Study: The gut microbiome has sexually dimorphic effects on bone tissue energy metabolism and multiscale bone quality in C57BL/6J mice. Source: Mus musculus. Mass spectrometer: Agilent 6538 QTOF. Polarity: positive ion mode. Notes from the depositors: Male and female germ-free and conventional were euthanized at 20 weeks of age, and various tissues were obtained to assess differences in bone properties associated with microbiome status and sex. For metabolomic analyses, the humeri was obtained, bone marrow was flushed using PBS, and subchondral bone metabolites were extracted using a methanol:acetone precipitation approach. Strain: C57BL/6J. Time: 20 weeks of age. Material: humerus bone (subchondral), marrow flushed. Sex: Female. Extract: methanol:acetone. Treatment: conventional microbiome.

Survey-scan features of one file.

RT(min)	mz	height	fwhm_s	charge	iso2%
3.16	481.253	4.9e5	12	1	4
3.16	497.230	3.4e5	12	1	11
3.16	504.328	2.3e4	12	1	-
3.16	549.241	1.2e4	11	-	-
3.18	104.236	1.4e4	30	-	-
3.18	106.108	1.0e4	15	-	-
3.21	539.852	1.7e4	16	-	-
3.23	104.250	1.3e4	19	-	-
3.23	573.340	9.2e3	14	-	-
3.25	522.300	2.6e4	19	2	-
3.27	581.321	1.1e4	19	2	-
3.30	574.315	1.9e4	16	2	-
3.34	540.353	1.0e4	15	-	-
3.37	550.318	8.3e4	15	2	-
3.37	542.327	7.5e4	16	2	-
3.37	558.301	3.8e4	11	2	-
3.37	520.323	2.1e4	14	1	-
3.37	547.840	1.1e4	15	-	-
3.39	541.259	2.9e5	11	1	12
3.39	526.282	7.7e4	11	1	-
3.39	108.077	3.2e4	119	-	-
3.39	548.353	2.0e4	12	-	-
3.39	593.272	1.5e4	12	-	-
3.41	525.285	3.1e5	11	-	-
3.46	544.313	2.8e4	18	2	-
3.46	552.302	2.4e4	18	1	-
3.46	560.292	8.8e3	14	-	-
3.48	158.959	1.4e4	34	-	-
3.48	603.335	9.8e3	16	2	-
3.50	106.112	8.6e3	16	-	-
3.52	152.055	1.3e4	12	-	-
3.52	573.840	9.3e3	16	-	-
3.55	226.948	4.8e4	33	-	-
3.55	596.325	9.8e3	15	-	-
3.57	122.923	1.1e4	25	-	-
3.57	106.948	9.2e3	30	-	-
3.59	572.325	7.8e4	15	2	-
3.59	564.341	6.7e4	14	2	-
3.59	580.315	4.2e4	15	2	-
3.59	242.922	2.7e4	30	-	-
